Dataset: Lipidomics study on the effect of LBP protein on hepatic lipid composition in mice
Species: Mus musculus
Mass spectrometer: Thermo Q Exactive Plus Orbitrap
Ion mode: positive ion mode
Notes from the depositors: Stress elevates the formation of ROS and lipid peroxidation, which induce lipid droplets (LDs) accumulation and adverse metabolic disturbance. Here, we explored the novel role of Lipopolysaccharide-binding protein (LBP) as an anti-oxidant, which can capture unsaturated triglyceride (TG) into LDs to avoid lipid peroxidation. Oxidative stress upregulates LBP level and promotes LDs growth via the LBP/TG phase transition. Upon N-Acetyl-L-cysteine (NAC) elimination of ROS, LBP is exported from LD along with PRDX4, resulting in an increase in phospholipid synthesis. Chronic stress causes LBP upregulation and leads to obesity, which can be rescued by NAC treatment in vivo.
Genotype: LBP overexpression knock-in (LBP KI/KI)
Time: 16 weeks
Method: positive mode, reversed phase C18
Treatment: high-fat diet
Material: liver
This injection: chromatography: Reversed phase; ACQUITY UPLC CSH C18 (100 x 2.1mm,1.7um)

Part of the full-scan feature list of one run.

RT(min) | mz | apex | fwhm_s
20.67 | 696.8504 | 2.1e5 | 19
20.67 | 514.8779 | 2.1e5 | 24
20.67 | 712.8232 | 2.0e5 | 21
20.67 | 608.8806 | 1.8e5 | 21
20.67 | 780.8108 | 1.7e5 | 21
20.67 | 540.8927 | 1.6e5 | 18
20.67 | 786.8295 | 9.5e4 | 19
20.67 | 618.8347 | 8.6e4 | 24
20.67 | 1052.7637 | 8.6e4 | 11
20.67 | 754.8104 | 8.4e4 | 21
20.67 | 708.8235 | 8.1e4 | 18
20.67 | 964.7885 | 8.0e4 | 14
20.67 | 472.9046 | 6.6e4 | 15
20.67 | 822.7990 | 6.6e4 | 7
20.69 | 492.8868 | 4.6e5 | 26
20.69 | 508.8597 | 3.8e5 | 24
20.69 | 232.1168 | 3.2e5 | 35
20.69 | 446.8899 | 2.7e5 | 24
20.69 | 644.8356 | 2.6e5 | 19
20.69 | 378.9020 | 2.0e5 | 25
20.69 | 476.9090 | 1.9e5 | 25
20.69 | 436.8732 | 1.9e5 | 22
20.69 | 544.8967 | 1.6e5 | 22
20.69 | 764.8376 | 1.6e5 | 18
20.69 | 612.8851 | 1.5e5 | 18
20.69 | 832.8260 | 1.5e5 | 15
20.69 | 718.8419 | 1.3e5 | 14
20.69 | 232.9092 | 1.3e5 | 34
20.69 | 572.8493 | 1.2e5 | 17
20.69 | 640.8373 | 1.1e5 | 15
20.69 | 650.8541 | 1.1e5 | 19
20.69 | 848.7999 | 1.0e5 | 5
20.69 | 364.1232 | 9.9e4 | 29
20.69 | 680.8732 | 9.4e4 | 19
20.69 | 1110.7968 | 7.8e4 | 11
20.69 | 670.8506 | 7.4e4 | 15
20.69 | 984.7769 | 7.3e4 | 10
20.69 | 896.8046 | 6.6e4 | 14
20.71 | 504.8619 | 1.6e5 | 21
20.71 | 916.7878 | 1.1e5 | 17
